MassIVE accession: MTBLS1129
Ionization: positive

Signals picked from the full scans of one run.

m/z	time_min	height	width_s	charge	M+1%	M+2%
464.750	10.60	4.0e4	2	2	45	-
728.523	10.60	3.8e4	2	1	31	-
232.927	10.60	3.5e4	1	-	-	-
474.832	10.60	3.3e4	1	-	-	-
791.557	10.60	3.2e4	2	2	58	-
780.060	10.60	2.9e4	1	-	-	-
198.940	10.60	2.8e4	2	-	-	-
751.050	10.60	2.7e4	1	-	-	-
779.051	10.60	2.4e4	2	-	-	-
845.538	10.60	2.1e4	1	-	-	-
766.054	10.60	2.0e4	1	-	-	-
404.785	10.60	1.9e4	2	2	48	-
273.917	10.60	1.8e4	2	-	-	-
842.522	10.60	1.8e4	2	1	40	-
494.809	10.60	1.6e4	1	-	-	-
772.058	10.60	1.6e4	1	1	57	-
385.901	10.60	1.5e4	1	-	-	-
361.276	10.60	1.5e4	3	-	-	-
749.525	10.60	1.4e4	2	-	-	-
764.051	10.60	1.4e4	2	-	-	-
738.524	10.60	1.4e4	2	-	-	-
405.785	10.60	1.2e4	2	2	55	-
257.939	10.60	1.2e4	2	-	-	-
346.258	10.60	1.0e4	2	-	-	-
785.067	10.60	1.0e4	1	-	-	-
818.589	10.60	1.0e4	2	-	-	-
866.511	10.60	7.6e3	2	-	-	-
858.592	10.60	7.0e3	3	-	-	-
384.783	10.60	6.8e3	2	-	-	-
752.553	10.61	8.4e4	1	-	-	-
706.539	10.61	7.7e4	2	1	40	-
774.606	10.61	7.5e4	2	1	29	-
742.534	10.61	7.5e4	1	-	-	-
813.682	10.61	7.1e4	2	-	-	-
747.595	10.61	7.1e4	2	1	39	-
385.754	10.61	6.6e4	2	2	39	-
750.536	10.61	6.6e4	2	1	48	-
184.072	10.61	6.5e4	2	-	-	-
786.881	10.61	5.6e4	2	-	-	-
721.585	10.61	5.4e4	2	1	32	-
758.849	10.61	5.3e4	2	-	-	-
735.583	10.61	4.9e4	2	1	19	-
413.786	10.61	4.8e4	2	2	41	-
716.517	10.61	4.6e4	2	-	-	-
321.210	10.61	4.5e4	2	-	-	-
506.360	10.61	4.4e4	2	1	23	-
411.769	10.61	4.4e4	2	2	53	-
770.608	10.61	4.1e4	2	1	39	-
319.196	10.61	3.9e4	2	1	17	-
410.764	10.61	3.7e4	2	2	44	-
603.532	10.61	3.2e4	3	1	35	-
392.779	10.61	3.1e4	2	1	12	-
502.326	10.61	3.1e4	2	1	28	-
575.503	10.61	3.1e4	3	1	39	-
380.269	10.61	3.0e4	2	2	37	-
700.525	10.61	2.7e4	2	1	42	-
601.520	10.61	2.7e4	2	1	38	-
793.071	10.61	2.6e4	1	1	51	-
776.549	10.61	2.6e4	2	1	66	-
753.541	10.61	2.4e4	2	-	-	-
836.613	10.61	2.3e4	2	1	35	-
378.759	10.61	2.3e4	3	-	-	-
397.752	10.61	2.3e4	2	2	48	-
395.755	10.61	2.2e4	3	2	51	-
381.741	10.61	2.1e4	2	2	45	-
476.313	10.61	2.1e4	2	-	-	-
773.611	10.61	2.1e4	2	-	-	-
463.741	10.61	1.9e4	1	-	-	-
424.778	10.61	1.9e4	2	2	67	-
390.751	10.61	1.8e4	2	-	-	-
339.218	10.61	1.8e4	2	-	-	-
377.740	10.61	1.6e4	2	-	-	-
731.599	10.61	1.6e4	2	-	-	-
477.754	10.61	1.6e4	2	1	45	-
364.258	10.61	1.5e4	2	-	-	-
692.560	10.61	1.4e4	3	-	-	-
422.761	10.61	1.3e4	2	2	56	-
336.219	10.61	1.2e4	2	-	-	-
425.782	10.61	1.2e4	2	-	-	-
423.766	10.61	1.2e4	1	-	-	-
689.554	10.61	1.2e4	2	-	-	-
293.180	10.61	1.2e4	2	-	-	-
394.750	10.61	1.2e4	3	2	55	-
806.082	10.61	1.2e4	2	-	-	-
674.515	10.61	1.1e4	2	-	-	-
331.843	10.61	1.0e4	9	-	-	-
383.788	10.61	9.9e3	2	2	61	-
549.486	10.61	9.6e3	2	-	-	-
464.353	10.61	9.5e3	2	-	-	-
378.269	10.61	9.1e3	2	-	-	-
548.404	10.61	9.1e3	3	-	-	-
369.741	10.61	9.0e3	3	-	-	-
370.748	10.61	8.8e3	3	-	-	-
838.627	10.61	8.7e3	2	-	-	-
456.759	10.61	8.4e3	1	-	-	-
758.032	10.61	7.8e3	2	-	-	-
382.749	10.61	7.7e3	2	-	-	-
387.274	10.61	7.4e3	2	-	-	-
294.834	10.61	7.2e3	1	-	-	-
363.239	10.61	7.0e3	2	-	-	-
317.178	10.61	6.8e3	2	-	-	-
141.983	10.61	7.8e4	3	-	-	-
230.889	10.61	5.2e4	3	-	-	-
577.519	10.61	2.8e4	3	1	34	-
702.536	10.61	2.6e4	2	-	-	-
407.757	10.61	2.3e4	3	2	49	-
627.530	10.61	2.1e4	3	1	40	-
343.286	10.61	1.8e4	3	2	54	-
426.320	10.61	1.5e4	2	1	33	-
625.518	10.61	1.1e4	4	1	31	-
242.913	10.61	1.1e4	3	-	-	-
605.554	10.61	9.7e3	3	-	-	-
335.165	10.61	9.2e3	2	-	-	-
408.772	10.61	8.8e3	3	-	-	-
599.500	10.61	8.7e3	3	-	-	-
450.732	10.61	8.5e3	3	-	-	-
421.223	10.61	8.0e3	3	-	-	-
379.752	10.61	7.8e3	2	-	-	-
271.916	10.62	4.6e4	3	-	-	-
100.956	10.62	1.6e4	4	-	-	-
287.888	10.62	1.4e4	2	-	-	-
143.980	10.62	1.0e4	2	-	-	-
347.817	10.62	9.8e3	9	-	-	-
137.987	10.62	7.5e4	4	1	13	-
98.961	10.62	3.7e4	4	-	-	-
165.986	10.62	2.9e4	4	-	-	-
247.894	10.62	2.1e4	6	-	-	-
248.900	10.62	1.0e4	2	-	-	-
420.765	10.62	8.1e3	2	-	-	-
299.890	10.62	7.1e3	4	-	-	-
303.883	10.62	7.0e3	7	-	-	-
163.991	10.63	2.5e4	2	-	-	-
943.397	10.63	2.4e4	1	1	39	81
124.957	10.63	1.6e4	4	-	-	-
969.412	10.63	1.0e4	2	-	-	-
971.419	10.63	9.1e3	1	-	-	-
167.985	10.63	8.2e3	3	-	-	-
96.962	10.63	4.6e4	6	-	-	-
241.884	10.63	2.8e4	3	-	-	-
131.930	10.63	2.8e4	3	-	-	-
126.970	10.63	1.1e4	2	-	-	-
127.967	10.63	7.3e3	4	-	-	-
172.957	10.64	4.5e4	3	-	-	-
230.141	10.64	3.9e4	3	-	-	-
369.350	10.64	2.4e4	4	-	-	-
174.954	10.64	2.3e4	3	-	-	-
225.911	10.64	2.3e4	3	-	-	-
90.507	10.64	2.2e4	6	-	-	-
247.167	10.64	2.0e4	4	1	12	-
133.927	10.64	1.1e4	3	-	-	-
91.505	10.64	8.5e3	6	-	-	-
238.943	10.64	7.9e3	3	-	-	-
197.916	10.64	7.4e3	3	-	-	-
124.087	10.64	5.4e4	6	-	-	-
142.976	10.64	3.9e4	9	-	-	-
258.887	10.64	1.2e4	27	-	-	-
278.891	10.64	9.9e3	6	-	-	-
165.113	10.64	9.6e3	5	-	-	-
163.098	10.64	8.7e3	5	-	-	-
99.513	10.64	8.2e3	6	-	-	-
89.507	10.65	4.0e4	18	-	-	-
111.983	10.65	1.8e4	20	-	-	-
115.963	10.65	1.4e4	7	-	-	-
125.082	10.65	1.0e4	6	-	-	-
98.512	10.66	7.5e3	22	-	-	-
118.065	10.66	1.2e4	11	1	10	-
68.994	10.66	1.0e4	16	-	-	-
186.955	10.66	7.6e3	7	-	-	-
156.041	10.66	6.9e3	11	-	-	-
169.977	10.67	3.0e4	25	-	-	-
276.895	10.67	8.4e3	10	-	-	-
248.900	10.67	6.5e3	38	-	-	-
275.888	10.67	1.3e4	9	-	-	-
61.008	10.67	8.7e3	8	-	-	-
176.971	10.68	7.3e3	16	-	-	-
82.014	10.68	6.8e3	13	-	-	-
97.992	10.68	6.4e4	14	-	-	-
81.520	10.68	2.6e4	9	-	-	-
158.962	10.69	7.7e4	15	-	-	-
123.040	10.69	1.5e4	14	-	-	-
392.814	10.69	9.4e3	7	-	-	-
219.899	10.70	2.6e4	10	1	5	-
112.956	10.70	2.2e4	14	-	-	-
167.013	10.70	2.0e4	17	-	-	-
260.922	10.70	1.9e4	3	-	-	-
272.933	10.70	8.0e3	5	-	-	-
260.925	10.70	2.0e4	10	-	-	-
208.943	10.72	2.7e4	16	-	-	-
297.875	10.72	7.7e3	13	-	-	-
272.936	10.72	7.1e3	3	-	-	-
139.018	10.73	9.3e3	17	-	-	-
236.939	10.74	9.2e3	13	-	-	-
171.992	10.75	1.3e4	23	-	-	-
302.927	10.78	7.3e3	17	-	-	-
218.974	10.79	1.2e4	14	-	-	-
177.950	10.80	1.1e4	74	-	-	-
236.939	10.88	7.8e3	8	-	-	-
276.895	10.89	8.5e3	18	-	-	-
318.897	10.90	8.2e3	24	-	-	-
154.990	10.92	6.4e4	32	-	-	-
234.946	10.93	7.1e3	10	-	-	-
111.970	10.97	1.1e4	2	-	-	-
114.965	10.98	1.0e4	42	-	-	-
259.895	10.98	8.0e3	5	-	-	-
232.930	11.00	8.2e4	1	-	-	-
298.045	11.00	6.6e4	2	-	-	-
316.055	11.00	2.3e4	1	1	12	-
198.941	11.00	1.4e4	2	-	-	-
100.112	11.00	8.4e3	2	-	-	-
77.038	11.00	7.7e3	2	-	-	-
220.873	11.00	6.7e3	2	-	-	-
182.985	11.01	4.2e4	29	-	-	-
287.888	11.01	1.9e4	24	-	-	-
200.995	11.01	1.1e4	33	-	-	-
142.080	11.01	8.2e3	22	-	-	-
236.942	11.01	8.2e3	4	-	-	-
218.974	11.03	8.5e3	5	-	-	-
142.964	11.05	1.1e4	5	-	-	-
236.939	11.05	7.0e3	7	-	-	-
259.895	11.06	7.4e3	5	-	-	-
255.942	11.08	9.6e3	54	-	-	-
218.977	11.09	7.1e3	3	-	-	-
97.968	11.14	1.6e4	6	-	-	-
236.939	11.22	7.2e3	5	-	-	-
236.936	11.26	6.9e3	2	-	-	-
236.939	11.30	6.5e3	2	-	-	-
255.945	11.40	7.8e3	3	1	18	-
238.886	11.50	9.0e4	2	-	-	-
241.981	11.50	3.4e4	1	-	-	-
88.952	11.50	2.0e4	2	-	-	-
77.039	11.50	1.7e4	1	-	-	-
198.941	11.50	1.5e4	2	-	-	-
188.920	11.50	1.3e4	3	-	-	-
299.048	11.50	1.3e4	2	-	-	-
100.111	11.50	1.1e4	1	-	-	-
88.022	11.50	1.0e4	1	-	-	-
350.833	11.50	8.5e3	2	-	-	-
271.916	11.53	8.9e3	19	-	-	-
273.955	11.76	1.1e4	3	-	-	-
273.951	11.98	1.2e4	2	-	-	-
158.027	11.99	2.5e4	79	-	-	-
